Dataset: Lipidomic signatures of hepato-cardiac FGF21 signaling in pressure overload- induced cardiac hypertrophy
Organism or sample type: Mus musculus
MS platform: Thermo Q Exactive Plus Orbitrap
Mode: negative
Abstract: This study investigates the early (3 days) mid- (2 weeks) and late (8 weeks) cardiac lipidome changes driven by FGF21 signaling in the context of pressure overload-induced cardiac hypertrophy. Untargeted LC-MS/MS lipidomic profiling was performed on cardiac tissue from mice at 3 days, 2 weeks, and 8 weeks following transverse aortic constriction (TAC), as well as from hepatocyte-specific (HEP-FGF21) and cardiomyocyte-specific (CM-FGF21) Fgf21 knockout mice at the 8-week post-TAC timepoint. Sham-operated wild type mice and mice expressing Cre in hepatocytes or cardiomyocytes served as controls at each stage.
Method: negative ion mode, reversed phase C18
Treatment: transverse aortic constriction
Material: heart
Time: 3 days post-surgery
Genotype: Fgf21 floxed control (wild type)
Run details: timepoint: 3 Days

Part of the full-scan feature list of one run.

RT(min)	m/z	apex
1.03	504.310	1.5e5
1.04	514.320	9.3e4
1.04	303.233	8.4e4
1.04	488.305	6.7e4
1.04	615.350	6.2e4
1.06	227.907	6.0e4
1.07	526.294	1.1e5
1.08	402.881	7.4e4
1.09	526.315	1.1e5
1.11	250.145	1.1e5
1.11	417.876	8.4e4
1.11	283.782	7.3e4
1.13	234.820	6.0e4
1.17	249.150	1.1e5
1.21	301.956	7.1e4
1.22	188.997	1.6e5
1.22	265.011	8.0e4
1.22	387.027	7.8e4
1.22	164.996	7.0e4
1.22	437.023	6.4e4
1.22	177.902	6.2e4
1.22	245.004	5.9e4
1.23	355.020	1.3e5
1.23	291.007	1.1e5
1.23	314.861	1.1e5
1.23	307.908	1.0e5
1.23	186.998	7.8e4
1.23	383.016	7.8e4
1.23	450.359	7.5e4
1.23	321.018	7.1e4
1.23	431.016	6.6e4
1.23	487.021	6.0e4
1.23	565.012	5.9e4
1.24	321.220	1.8e5
1.24	530.303	1.2e5
1.24	340.860	9.7e4
1.24	373.011	9.3e4
1.24	230.988	9.3e4
1.24	529.031	7.8e4
1.24	455.015	7.8e4
1.24	289.012	7.3e4
1.25	654.309	2.4e5
1.25	343.853	1.2e5
1.25	209.004	1.1e5
1.25	351.009	1.0e5
1.25	792.183	1.0e5
1.25	415.022	9.3e4
1.25	323.014	9.2e4
1.25	273.017	9.1e4
1.25	791.185	8.5e4
1.25	337.030	8.1e4
1.25	447.028	7.8e4
1.25	670.290	7.8e4
1.25	557.321	7.7e4
1.25	469.030	7.2e4
1.25	643.254	6.7e4
1.25	481.013	6.3e4
1.25	527.035	6.2e4
1.25	381.020	6.0e4
1.25	221.004	5.9e4
1.26	608.319	1.2e5
1.26	257.005	8.3e4
1.26	497.025	8.1e4
1.26	349.013	8.1e4
1.26	197.002	7.6e4
1.26	505.012	7.4e4
1.26	483.009	7.3e4
1.26	269.213	6.4e4
1.26	515.052	5.9e4
1.28	264.161	1.2e5
1.28	392.839	8.9e4
1.28	162.998	8.0e4
1.28	331.003	7.2e4
1.28	307.002	7.1e4
1.28	403.022	6.7e4
1.28	224.998	6.4e4
1.28	543.046	6.2e4
1.28	511.040	6.0e4
1.29	480.300	1.5e5
1.29	241.010	1.3e5
1.29	1061.680	1.1e5
1.29	192.988	1.1e5
1.29	624.353	8.1e4
1.29	190.993	7.7e4
1.29	245.004	7.6e4
1.29	182.986	6.7e4
1.29	579.028	6.6e4
1.29	280.986	6.5e4
1.29	593.044	6.4e4
1.29	429.037	6.2e4
1.29	369.000	6.2e4
1.29	501.037	6.0e4
1.30	170.986	1.5e5
1.30	371.015	8.4e4
1.30	188.092	7.9e4
1.30	391.003	7.3e4
1.30	419.033	6.9e4
1.30	180.991	6.8e4
1.30	397.031	6.0e4
1.31	212.997	8.1e4
1.31	299.260	8.0e4
1.31	519.027	6.8e4
1.31	401.006	6.3e4
1.31	483.045	5.9e4
1.32	506.325	1.1e5
1.32	245.004	6.9e4
1.32	331.829	6.6e4
1.32	255.006	5.9e4
1.33	282.252	8.9e4
1.34	332.827	1.4e5
1.34	488.360	8.5e4
1.34	210.916	6.8e4
1.34	333.019	6.7e4
1.35	206.988	1.1e5
1.35	715.276	8.1e4
1.35	295.228	7.5e4
1.36	390.269	7.2e4
1.36	551.034	6.0e4
1.37	592.363	1.2e5
1.38	584.358	1.4e5
1.42	450.360	1.5e5
1.42	220.887	1.3e5
1.43	524.336	1.5e5
1.46	200.851	1.8e5
1.48	299.777	5.9e4
1.50	526.352	1.8e5
1.53	234.820	9.1e4
1.59	462.300	2.3e5
1.62	300.784	8.8e4
1.62	417.876	8.5e4
1.64	220.887	1.1e5
1.64	222.884	8.9e4
1.72	277.875	7.6e4
1.73	219.832	1.3e5
1.75	358.848	8.5e4
1.78	508.331	1.3e5
1.79	682.340	1.6e5
1.79	248.999	7.6e4
1.80	1091.727	2.4e5
1.80	820.215	1.1e5
1.80	636.350	9.1e4
1.80	392.838	8.2e4
1.80	255.006	6.7e4
1.80	558.334	6.6e4
1.81	359.846	1.2e5
1.81	819.217	9.3e4
1.81	301.956	9.2e4
1.81	529.031	6.0e4
1.83	472.365	1.4e5
1.83	212.997	9.5e4
1.83	245.004	7.7e4
1.84	283.265	1.5e5
1.87	401.881	2.1e5
1.88	594.379	1.5e5
1.88	197.856	9.0e4
1.88	564.331	6.9e4
1.88	212.997	6.9e4
1.88	570.139	6.0e4
1.89	456.162	1.2e5
1.89	498.381	7.3e4
1.89	283.782	6.0e4
1.90	327.234	1.6e5
1.90	242.906	8.6e4
1.93	327.128	6.4e4
1.96	245.004	6.3e4
1.97	487.021	7.2e4
1.97	401.006	6.7e4
1.97	244.985	6.0e4
1.98	273.017	1.0e5
1.98	257.005	7.7e4
1.98	513.019	5.9e4
1.98	511.040	5.9e4
1.99	291.008	1.4e5
1.99	230.988	7.2e4
1.99	307.002	6.8e4
1.99	419.033	6.8e4
1.99	561.037	6.7e4
1.99	579.028	6.7e4
1.99	255.026	6.2e4
1.99	551.034	6.1e4
1.99	473.283	6.0e4
1.99	483.045	6.0e4
1.99	174.998	5.9e4
2.00	415.022	8.6e4
2.00	465.018	7.8e4
2.00	162.998	7.7e4
2.00	469.030	6.8e4
2.00	423.008	6.5e4
2.00	453.018	6.4e4
2.00	479.034	6.1e4
2.01	355.020	1.3e5
2.01	333.019	9.3e4
2.01	212.997	9.0e4
2.01	383.015	8.4e4
2.01	437.023	8.0e4
2.01	353.025	7.4e4
2.01	451.039	6.7e4
2.01	463.023	6.5e4
2.01	217.009	6.3e4
2.01	249.016	6.1e4
